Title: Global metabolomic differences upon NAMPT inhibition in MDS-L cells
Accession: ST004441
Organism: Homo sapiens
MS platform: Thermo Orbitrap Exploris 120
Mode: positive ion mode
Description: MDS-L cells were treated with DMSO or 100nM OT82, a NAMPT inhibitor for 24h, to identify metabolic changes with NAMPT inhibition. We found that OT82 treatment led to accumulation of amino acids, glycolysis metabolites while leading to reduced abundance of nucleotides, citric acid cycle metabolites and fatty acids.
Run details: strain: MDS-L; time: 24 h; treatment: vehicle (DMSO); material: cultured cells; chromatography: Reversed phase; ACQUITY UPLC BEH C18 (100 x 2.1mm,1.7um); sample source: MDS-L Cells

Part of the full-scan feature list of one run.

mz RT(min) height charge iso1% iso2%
502.632 0.74 9.4e4 - - -
786.485 0.74 8.7e4 - - -
840.449 0.74 7.9e4 - - -
98.920 0.74 7.7e4 - - -
800.414 0.74 7.1e4 - - -
882.399 0.74 5.8e4 - - -
660.535 0.74 5.1e4 - - -
788.434 0.74 5.0e4 - - -
502.679 0.74 4.4e4 - - -
628.535 0.74 4.2e4 - - -
664.529 0.75 3.1e5 - - -
622.544 0.75 1.7e5 - - -
722.486 0.75 1.3e5 - - -
726.481 0.75 1.2e5 - - -
602.576 0.75 1.1e5 - - -
686.558 0.75 1.1e5 - - -
846.440 0.75 9.3e4 - - -
778.449 0.75 9.1e4 - - -
786.437 0.75 8.7e4 - - -
670.520 0.75 8.6e4 - - -
752.505 0.75 7.9e4 - - -
320.771 0.75 7.8e4 - - -
496.644 0.75 7.6e4 - - -
764.485 0.75 7.2e4 - - -
810.511 0.75 7.0e4 - - -
728.479 0.75 6.7e4 - - -
452.709 0.75 6.1e4 - - -
478.702 0.75 5.5e4 - - -
560.591 0.75 5.4e4 - - -
848.437 0.75 5.4e4 - - -
862.431 0.75 5.0e4 - - -
522.601 0.75 4.0e4 - - -
269.211 0.75 3.7e4 - - -
552.606 0.75 2.3e5 - - -
724.484 0.75 1.5e5 - - -
650.565 0.75 9.8e4 - - -
866.426 0.75 9.5e4 - - -
740.459 0.75 8.8e4 - - -
798.417 0.75 8.3e4 - - -
612.561 0.75 7.8e4 - - -
796.420 0.75 6.6e4 - - -
902.450 0.75 4.8e4 - - -
842.398 0.75 4.6e4 - - -
788.482 0.75 4.6e4 - - -
922.387 0.75 4.6e4 - - -
458.697 0.75 4.2e4 - - -
570.577 0.75 4.1e4 - - -
618.550 0.75 3.7e4 - - -
840.401 0.75 3.7e4 - - -
746.514 0.75 1.0e5 - - -
868.423 0.75 8.0e4 - - -
644.574 0.75 5.5e4 - - -
169.058 0.75 5.3e4 - - -
924.384 0.75 4.7e4 - - -
928.426 0.75 4.5e4 - - -
452.757 0.75 2.9e4 - - -
706.526 0.76 1.3e5 - - -
784.488 0.76 6.6e4 - - -
113.071 0.76 6.0e4 - - -
177.025 0.76 4.6e4 - - -
777.488 0.76 4.3e4 - - -
154.881 0.76 4.0e4 - - -
775.491 0.76 4.8e4 - - -
750.555 0.76 4.5e4 - - -
512.713 0.76 3.9e4 - - -
454.754 0.76 3.2e4 - - -
438.732 0.77 6.8e4 - - -
290.803 0.77 4.5e4 - - -
552.653 0.77 4.4e4 - - -
159.113 0.77 4.1e4 - - -
431.996 0.77 3.4e4 - - -
110.060 0.77 6.1e4 - - -
207.972 0.77 4.9e4 - - -
178.086 0.77 4.5e4 - - -
175.090 0.78 9.0e4 - - -
478.781 0.78 3.7e4 - - -
168.066 0.78 3.6e4 - - -
101.079 0.78 3.0e4 - - -
187.126 0.78 7.4e4 - - -
271.965 0.78 6.2e4 - - -
164.008 0.79 5.6e4 - - -
662.706 0.79 4.6e4 - - -
664.703 0.79 4.3e4 - - -
556.742 0.79 3.6e4 - - -
352.803 0.79 3.1e4 - - -
524.807 0.79 8.9e4 - - -
582.765 0.79 6.9e4 - - -
311.983 0.79 5.5e4 - - -
560.784 0.79 5.5e4 - - -
640.724 0.79 5.1e4 - - -
702.724 0.79 4.4e4 - - -
326.014 0.79 4.3e4 - - -
502.825 0.80 3.0e5 - - -
398.840 0.80 1.0e5 - - -
323.012 0.80 7.3e4 - - -
644.766 0.80 6.5e4 - - -
126.022 0.80 5.4e4 - - -
518.799 0.80 3.6e4 - - -
240.925 0.80 4.5e5 - - -
204.123 0.80 2.4e5 - - -
480.843 0.80 2.0e5 - - -
360.884 0.80 1.8e5 - - -
600.802 0.80 1.7e5 - - -
202.180 0.80 1.5e5 - - -
622.784 0.80 1.4e5 - - -
742.743 0.80 7.5e4 - - -
101.060 0.80 4.6e4 - - -
172.133 0.80 3.5e4 - - -
145.026 0.80 3.3e4 - - -
117.074 0.80 2.8e4 - - -
616.776 0.80 2.6e4 - - -
352.055 0.80 3.1e5 - - -
307.083 0.80 2.0e5 2 31 -
450.032 0.80 1.3e5 - - -
458.861 0.80 1.0e5 - - -
157.026 0.80 8.2e4 - - -
472.014 0.80 7.0e4 - - -
152.071 0.80 6.8e4 - - -
338.902 0.80 6.7e4 - - -
144.982 0.80 6.0e4 - - -
578.820 0.80 5.5e4 - - -
613.160 0.80 4.8e4 - - -
720.761 0.80 4.5e4 - - -
174.149 0.80 4.4e4 - - -
698.779 0.80 4.3e4 - - -
241.155 0.80 4.2e4 - - -
346.047 0.80 3.8e4 - - -
272.862 0.80 3.8e4 - - -
370.839 0.80 3.3e4 - - -
397.798 0.80 3.2e4 - - -
79.003 0.80 2.9e4 - - -
131.010 0.80 2.4e4 - - -
148.043 0.81 3.3e5 - - -
150.058 0.81 2.2e5 - - -
166.053 0.81 8.4e4 - - -
139.054 0.81 7.2e4 - - -
218.139 0.81 6.2e4 - - -
154.086 0.81 5.5e4 - - -
159.031 0.81 4.6e4 - - -
81.026 0.81 4.6e4 - - -
79.028 0.81 4.6e4 - - -
236.998 0.81 4.3e4 - - -
124.076 0.81 4.2e4 - - -
217.034 0.81 4.1e4 - - -
188.035 0.81 3.8e4 - - -
139.050 0.81 3.7e4 - - -
180.102 0.81 3.2e4 - - -
275.935 0.81 3.2e4 - - -
88.039 0.81 2.8e4 - - -
82.021 0.81 2.5e4 - - -
182.081 0.81 3.2e5 - - -
176.055 0.81 2.3e5 - - -
201.927 0.81 1.4e5 - - -
198.037 0.81 1.1e5 - - -
220.019 0.81 8.9e4 - - -
124.059 0.81 6.8e4 - - -
158.045 0.81 6.6e4 - - -
215.016 0.81 6.6e4 - - -
165.055 0.81 6.3e4 - - -
134.045 0.81 4.7e4 - - -
167.079 0.81 4.1e4 - - -
392.821 0.81 4.0e4 - - -
293.907 0.81 3.4e4 - - -
122.097 0.81 3.2e4 - - -
149.023 0.81 2.8e4 - - -
146.165 0.82 1.8e5 - - -
251.889 0.82 6.2e4 - - -
330.821 0.82 3.8e4 - - -
84.045 0.82 1.9e5 - - -
203.223 0.82 3.4e4 - - -
149.940 0.83 9.6e4 - - -
231.904 0.83 3.6e4 - - -
175.955 0.84 1.2e5 - - -
268.821 0.84 4.4e4 - - -
270.818 0.84 2.9e4 - - -
131.930 0.84 1.1e5 - - -
90.008 0.84 3.5e4 - - -
170.961 0.84 4.0e4 - - -
592.941 0.84 2.6e4 - - -
229.907 0.85 1.0e5 - - -
291.907 0.85 6.1e4 - - -
450.019 0.85 6.5e4 - - -
176.954 0.85 4.4e4 - - -
228.899 0.85 4.2e4 - - -
560.079 0.85 4.0e4 - - -
178.949 0.85 3.6e4 - - -
253.402 0.85 3.2e4 - - -
180.959 0.85 3.1e4 - - -
428.037 0.86 2.0e5 - - -
234.957 0.86 1.1e5 - - -
182.029 0.86 1.1e5 - - -
112.519 0.86 2.5e4 - - -
176.952 0.86 5.6e4 - - -
177.008 0.86 4.1e4 - - -
134.039 0.86 3.6e4 - - -
349.055 0.86 3.4e4 - - -
110.522 0.86 3.0e4 - - -
224.948 0.87 1.6e5 - - -
264.910 0.87 5.0e4 - - -
177.952 0.87 4.0e4 - - -
